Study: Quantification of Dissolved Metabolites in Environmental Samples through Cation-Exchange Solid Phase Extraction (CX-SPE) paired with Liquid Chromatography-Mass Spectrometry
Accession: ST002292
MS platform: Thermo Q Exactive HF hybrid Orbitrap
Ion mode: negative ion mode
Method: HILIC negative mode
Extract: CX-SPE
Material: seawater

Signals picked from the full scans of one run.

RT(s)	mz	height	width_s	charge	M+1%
1110	115.029	7.5e4	7	-	-
1110	134.864	4.8e4	23	-	-
1110	132.039	4.7e4	100	-	-
1110	124.001	4.6e4	63	-	-
1110	234.100	4.4e4	21	-	-
1110	82.960	4.3e4	34	-	-
1110	78.958	4.2e4	31	-	-
1110	197.083	4.2e4	21	-	-
1110	119.035	4.1e4	29	-	-
1110	215.010	4.1e4	30	-	-
1110	96.019	4.0e4	31	-	-
1110	181.073	3.8e4	24	-	-
1111	84.044	4.3e4	32	-	-
1111	215.083	3.6e4	29	-	-
1112	212.877	5.5e4	41	-	-
1113	61.115	1.6e5	34	-	-
1113	212.133	7.3e4	65	-	-
1113	122.054	3.8e4	25	-	-
1113	178.073	3.8e4	27	-	-
1114	118.004	3.6e4	13	-	-
1115	115.075	1.6e5	112	-	-
1115	61.008	3.5e4	32	-	-
1118	119.024	2.0e5	18	-	-
1118	108.056	1.7e5	18	-	-
1118	94.004	1.6e5	4	-	-
1118	164.082	1.2e5	21	-	-
1118	76.987	1.1e5	7	-	-
1118	210.078	1.1e5	45	-	-
1118	104.024	1.0e5	8	-	-
1118	117.020	9.3e4	20	-	-
1118	158.072	8.3e4	71	-	-
1118	151.062	8.3e4	28	-	-
1118	177.041	7.4e4	8	-	-
1118	237.090	6.4e4	13	-	-
1118	220.084	6.0e4	20	-	-
1118	240.089	5.3e4	4	-	-
1118	211.074	5.3e4	27	-	-
1118	182.047	5.1e4	26	-	-
1118	144.019	4.8e4	13	-	-
1118	206.068	4.7e4	14	-	-
1118	108.032	4.5e4	27	-	-
1118	187.073	4.2e4	18	-	-
1118	267.100	4.2e4	26	-	-
1118	160.070	4.2e4	32	-	-
1118	112.003	4.0e4	62	-	-
1118	223.073	3.9e4	39	-	-
1118	127.014	3.8e4	11	-	-
1118	124.039	3.8e4	14	-	-
1118	186.067	3.8e4	6	-	-
1118	126.019	3.8e4	32	-	-
1118	244.084	3.7e4	12	-	-
1118	149.071	3.7e4	27	-	-
1118	259.095	3.5e4	14	-	-
1118	257.116	3.5e4	35	-	-
1118	111.008	3.5e4	30	-	-
1119	191.093	1.2e5	7	-	-
1119	84.027	8.7e4	16	-	-
1119	137.046	7.8e4	19	-	-
1119	159.030	7.2e4	14	-	-
1119	169.051	6.9e4	17	-	-
1119	93.045	5.2e4	33	-	-
1119	123.067	3.6e4	11	-	-
1121	269.116	3.5e4	14	-	-
1122	139.006	8.0e4	78	-	-
1122	61.036	4.3e4	6	-	-
1123	84.044	4.2e4	43	-	-
1123	78.958	4.1e4	68	-	-
1124	125.899	5.8e4	21	-	-
1124	182.931	3.9e4	11	-	-
1126	119.024	1.5e5	12	-	-
1126	132.867	8.0e4	13	-	-
1126	189.041	4.2e4	14	-	-
1126	158.016	3.7e4	24	-	-
1127	114.935	7.9e4	14	-	-
1127	230.105	7.4e4	17	-	-
1127	168.077	4.5e4	46	-	-
1127	139.062	4.2e4	56	-	-
1128	286.891	4.1e4	87	-	-
1128	119.946	3.9e4	14	-	-
1129	61.002	2.5e5	6	-	-
1129	61.017	6.9e4	15	-	-
1129	242.105	4.7e4	32	-	-
1129	134.054	3.6e4	5	-	-
1129	153.066	3.5e4	11	-	-
1129	215.010	3.4e4	11	-	-
1130	214.081	2.1e5	8	-	-
1130	230.068	4.1e4	86	-	-
1131	112.014	4.0e4	36	-	-
1132	194.940	4.4e4	42	-	-
1132	171.102	4.1e4	83	-	-
1134	61.027	6.1e4	23	-	-
1134	246.100	5.7e4	19	-	-
1134	246.898	5.0e4	51	-	-
1134	217.084	3.5e4	7	-	-
1135	74.961	3.9e4	14	-	-
1135	339.200	3.7e4	5	-	-
1138	61.996	2.7e5	8	-	-
1138	61.036	5.5e4	23	-	-
1138	227.099	5.4e4	42	-	-
1138	215.082	4.1e4	7	-	-
1139	114.935	6.9e4	16	-	-
1139	506.833	4.1e4	39	-	-
1139	239.140	3.6e4	30	-	-
1139	113.023	3.6e4	55	-	-
1140	61.001	2.2e5	9	-	-
1140	181.051	3.5e4	9	-	-
1141	242.105	4.9e4	6	-	-
1141	178.073	4.7e4	10	-	-
1141	170.996	4.7e4	183	-	-
1142	153.030	5.3e4	44	-	-
1142	123.038	4.5e4	16	-	-
1149	61.996	2.7e5	7	-	-
1149	92.013	3.5e4	35	-	-
1150	114.935	7.8e4	13	-	-
1150	61.027	6.4e4	6	-	-
1150	79.956	4.2e4	43	-	-
1151	542.799	4.5e4	12	-	-
1152	214.082	2.3e5	13	-	-
1152	119.035	4.0e4	10	-	-
1153	244.906	9.8e4	233	-	-
1154	239.105	6.1e4	107	-	-
1154	172.070	4.9e4	17	-	-
1155	61.017	7.4e4	17	-	-
1157	170.046	4.1e4	16	-	-
1157	187.097	4.0e4	46	-	-
1157	234.100	4.0e4	43	-	-
1158	124.059	3.6e4	16	-	-
1159	61.002	1.8e5	6	-	-
1159	212.017	6.6e4	42	-	-
1159	227.094	4.4e4	4	-	-
1160	99.055	7.8e4	206	-	-
1160	201.089	3.5e4	25	-	-
1161	100.039	1.4e5	55	-	-
1161	114.935	7.4e4	8	-	-
1161	227.105	6.3e4	7	-	-
1162	178.933	4.7e4	148	-	-
1164	227.097	3.9e4	14	-	-
1165	98.965	4.0e4	9	-	-
1166	114.935	7.2e4	4	-	-
1166	125.899	6.4e4	12	-	-
1166	188.094	4.3e4	75	-	-
1168	141.000	1.3e5	4	-	-
1168	220.936	4.7e4	13	-	-
1168	190.955	4.4e4	22	-	-
1168	119.035	4.1e4	9	-	-
1168	111.008	3.7e4	44	-	-
1168	176.065	3.7e4	10	-	-
1168	144.019	3.5e4	25	-	-
1169	215.010	4.3e4	34	-	-
1169	118.008	4.2e4	145	-	-
1169	61.004	3.5e4	8	-	-
1173	114.935	7.6e4	6	-	-
1173	244.976	3.7e4	11	-	-
1173	82.960	3.5e4	13	-	-
1174	227.093	6.2e4	22	-	-
1175	61.027	6.6e4	29	-	-
1175	61.017	4.8e4	4	-	-
1175	224.094	3.8e4	14	-	-
1176	170.027	4.4e4	109	-	-
1177	100.039	1.2e5	9	-	-
1177	61.036	4.9e4	14	-	-
1177	134.864	4.1e4	52	-	-
1177	127.014	3.8e4	39	-	-
1178	246.898	4.3e4	50	-	-
1178	251.105	3.5e4	13	-	-
1179	212.132	6.9e4	24	-	-
1179	61.010	4.0e4	22	-	-
1179	92.013	3.6e4	18	-	-
1180	365.869	3.8e4	11	-	-
1180	206.068	3.7e4	55	-	-
1180	205.490	3.5e4	20	-	-
1181	61.001	2.4e5	5	-	-
1181	94.004	1.3e5	17	-	-
1181	135.030	9.8e4	28	-	-
1181	104.024	8.6e4	7	-	-
1181	182.047	4.7e4	44	-	-
1181	151.070	4.3e4	50	-	-
1181	139.062	3.9e4	7	-	-
1181	119.946	3.5e4	26	-	-
1181	194.056	3.5e4	33	-	-
1182	180.041	4.2e4	54	-	-
1182	360.889	3.8e4	35	-	-
1183	204.989	1.7e5	20	-	-
1183	234.933	3.6e4	20	-	-
1184	210.932	3.6e4	63	-	-
1186	339.200	4.0e4	28	-	-
1187	119.035	4.5e4	14	-	-
1187	119.043	3.8e4	87	-	-
1188	155.045	4.6e4	59	-	-
1188	215.057	3.5e4	5	-	-
1189	61.002	1.6e5	8	-	-
1189	220.936	4.4e4	40	-	-
1189	98.965	3.5e4	21	-	-
1190	212.018	6.2e4	20	-	-
1190	145.983	3.8e4	39	-	-
1190	143.045	3.5e4	7	-	-
1191	114.935	7.5e4	11	-	-
1191	365.869	4.0e4	9	-	-
1191	227.105	3.6e4	47	-	-
1192	73.028	1.4e5	105	-	-
1192	157.011	6.2e4	44	-	-
1192	218.105	4.6e4	36	-	-
1192	211.062	3.9e4	11	-	-
1192	197.083	3.8e4	29	-	-
1192	221.068	3.6e4	9	-	-
1194	188.046	4.1e4	34	-	-
1194	186.067	3.7e4	37	-	-
1194	253.084	3.5e4	27	-	-
1195	118.951	3.8e4	24	-	-
1195	190.955	3.6e4	17	-	-
1197	61.017	1.1e5	7	-	-
1197	163.051	3.8e4	33	-	-
1199	143.070	5.0e4	103	-	-
1200	135.055	1.3e5	41	-	-
1201	119.024	1.8e5	93	-	-
1201	153.066	3.9e4	64	-	-
1201	139.062	3.7e4	10	-	-
1203	61.027	7.7e4	18	-	-
1204	141.000	1.5e5	123	-	-
1204	506.833	4.9e4	59	-	-
1204	215.068	3.7e4	57	-	-
1205	133.059	1.1e5	68	-	-
1205	240.089	4.4e4	37	-	-
1205	138.940	3.8e4	20	-	-
1205	176.065	3.4e4	46	-	-
1206	183.067	9.9e4	23	-	-
1206	84.044	6.3e4	6	-	-
1206	108.044	5.9e4	5	-	-
1206	96.019	4.7e4	12	-	-
1206	234.100	4.5e4	62	-	-
1206	230.068	4.3e4	10	-	-
1206	127.014	3.6e4	47	-	-
1207	100.039	1.5e5	29	-	-
1207	114.935	7.2e4	13	-	-
1207	215.094	5.7e4	27	-	-
1207	113.023	4.0e4	134	-	-
1207	164.057	4.0e4	41	-	-
1209	128.034	7.6e4	94	-	-
1209	61.008	4.7e4	44	-	-
1211	207.052	4.0e4	14	-	-
1212	212.018	6.9e4	44	-	-
1212	272.019	5.0e4	52	-	-
1212	224.094	3.7e4	28	-	-
1212	223.073	3.6e4	17	-	-
1213	137.054	5.8e4	40	-	-
1213	227.088	5.6e4	36	-	-
1213	146.046	4.0e4	11	-	-
1213	217.084	4.0e4	4	-	-
1213	197.083	3.6e4	8	-	-
1213	145.040	3.6e4	13	-	-
1214	242.176	4.3e4	181	-	-
1214	139.014	3.9e4	48	-	-
1214	256.927	3.5e4	7	-	-
1215	114.935	7.0e4	5	-	-
1217	61.036	5.4e4	50	-	-
1218	214.081	2.0e5	5	-	-
1218	188.046	3.8e4	34	-	-
1219	61.002	2.4e5	6	-	-
1219	176.057	6.2e4	41	-	-
1219	206.163	4.6e4	24	-	-
1219	158.054	3.9e4	68	-	-
1220	210.932	3.9e4	34	-	-
1220	215.010	3.8e4	28	-	-
1220	148.070	3.5e4	10	-	-
1221	117.019	8.7e4	13	-	-
1221	298.914	4.1e4	30	-	-
1221	286.891	4.0e4	33	-	-
1222	215.057	4.3e4	12	-	-
1223	125.899	5.0e4	23	-	-
1224	227.086	5.1e4	9	-	-
1224	157.086	4.7e4	145	-	-
1225	114.935	7.5e4	19	-	-
1226	112.985	9.3e4	252	-	-
1226	129.091	8.5e4	90	-	-
1226	61.010	4.0e4	13	-	-
1226	139.062	3.7e4	19	-	-
1227	61.027	6.6e4	26	-	-
1227	78.958	4.3e4	48	-	-
1227	99.007	3.9e4	15	-	-
1228	61.115	1.8e5	8	-	-
1228	182.047	4.8e4	48	-	-
1228	110.071	4.4e4	79	-	-
1228	124.014	3.6e4	13	-	-
1230	231.088	4.3e4	24	-	-
1234	93.017	3.6e4	40	-	-
1235	173.083	1.6e5	98	-	-
1235	119.043	4.4e4	11	-	-
1235	123.067	3.7e4	7	-	-
1236	146.071	1.7e5	130	-	-
1236	198.078	1.6e5	24	-	-
1236	212.130	6.4e4	7	-	-
1236	112.051	5.2e4	29	-	-
1236	257.116	4.1e4	21	-	-
1236	163.051	4.0e4	32	-	-
1236	195.088	3.6e4	20	-	-
1236	215.057	3.6e4	10	-	-
1237	82.960	4.1e4	15	-	-
1238	61.010	4.3e4	12	-	-
1239	346.873	4.5e4	5	-	-
1240	125.899	5.0e4	17	-	-
1240	176.065	4.1e4	22	-	-
1241	114.935	7.6e4	7	-	-
1243	158.016	4.5e4	23	-	-
1243	365.869	3.6e4	24	-	-
1243	190.081	3.6e4	39	-	-
1243	61.027	5.2e4	16	-	-
1244	214.081	1.9e5	12	-	-
1244	101.023	1.2e5	251	-	-
1244	182.931	3.9e4	6	-	-
1245	116.024	2.1e5	52	-	-
1245	192.077	7.2e4	5	-	-
1245	227.057	6.6e4	21	-	-
1245	244.084	6.6e4	52	-	-
1245	241.084	6.0e4	30	-	-
1245	242.105	5.9e4	25	-	-
1245	189.041	5.2e4	24	-	-
1245	282.111	3.4e4	16	-	-
1246	117.020	7.5e4	12	-	-
1246	79.956	4.2e4	40	-	-
1246	339.200	3.6e4	27	-	-
1247	108.032	4.3e4	27	-	-
1250	113.035	2.0e5	29	-	-
1250	94.004	1.2e5	13	-	-
1250	114.935	6.7e4	5	-	-
1250	218.068	6.5e4	59	-	-
1250	350.870	6.1e4	8	-	-
1250	222.915	5.7e4	53	-	-
1250	174.042	4.5e4	9	-	-
1250	109.003	3.9e4	24	-	-
1250	124.059	3.6e4	45	-	-
1251	84.019	1.5e5	24	-	-
1251	76.003	1.1e5	17	-	-
1251	61.017	8.7e4	21	-	-
1251	220.084	5.5e4	27	-	-
1251	180.926	4.8e4	27	-	-
1251	123.038	4.8e4	48	-	-
1251	92.013	4.6e4	16	-	-
1252	212.018	5.9e4	21	-	-
1255	212.132	6.6e4	56	-	-
1255	120.971	3.7e4	73	-	-
1256	114.935	7.0e4	12	-	-
1257	136.014	5.3e4	11	-	-
1257	416.843	5.2e4	13	-	-
1257	262.908	5.2e4	37	-	-
1257	78.958	4.6e4	24	-	-
1258	139.937	4.1e4	32	-	-
1259	436.835	6.6e4	43	-	-
1259	227.077	5.8e4	25	-	-
1259	103.029	3.5e4	14	-	-
1261	144.975	1.8e5	288	-	-
1263	142.040	1.0e5	33	-	-
1263	156.056	1.0e5	33	-	-
1263	149.035	9.9e4	38	-	-
1263	143.035	8.1e4	17	-	-
1263	147.056	6.5e4	28	-	-
1263	227.105	3.7e4	5	-	-
1264	191.057	1.4e5	39	-	-
1264	165.077	1.1e5	33	-	-
1265	187.062	2.6e5	63	-	-
1265	173.046	2.2e5	143	-	-
1265	133.040	2.2e5	62	1	11
1265	144.056	2.1e5	125	-	-
1265	172.062	2.1e5	31	-	-
1265	139.050	1.6e5	40	-	-
1265	201.078	1.6e5	52	-	-
1265	179.057	1.5e5	31	-	-
1265	117.020	1.2e5	8	-	-
1265	158.046	1.1e5	31	-	-
1265	160.062	1.1e5	16	-	-
1265	151.051	1.1e5	84	-	-
1265	176.046	9.9e4	33	-	-
1265	117.045	9.0e4	32	-	-
1265	172.051	8.5e4	37	-	-
1265	158.035	8.2e4	31	-	-
1265	232.084	8.1e4	31	-	-
1265	155.035	7.7e4	13	-	-
1265	61.027	6.8e4	22	-	-
1265	230.068	6.5e4	13	-	-
1265	206.068	6.4e4	15	-	-
1265	156.041	6.0e4	9	-	-
1265	164.057	5.7e4	28	-	-
1265	189.041	5.5e4	31	-	-
1265	182.047	5.4e4	29	-	-
1265	257.116	4.5e4	9	-	-
1265	170.046	4.4e4	30	-	-
1265	167.046	4.2e4	19	-	-
1265	256.085	3.9e4	14	-	-
1265	231.100	3.8e4	18	-	-
1265	146.046	3.7e4	14	-	-
1266	161.046	2.3e5	38	-	-
1266	152.046	2.2e5	32	-	-
1266	140.046	2.2e5	31	-	-
1266	202.073	2.0e5	31	-	-
1266	94.029	1.8e5	98	-	-
1266	127.050	1.5e5	40	-	-
1266	193.073	1.4e5	31	-	-
1266	134.071	1.3e5	38	-	-
1266	137.046	1.3e5	18	-	-
1266	120.019	1.3e5	38	-	-
1266	135.030	1.2e5	33	-	-
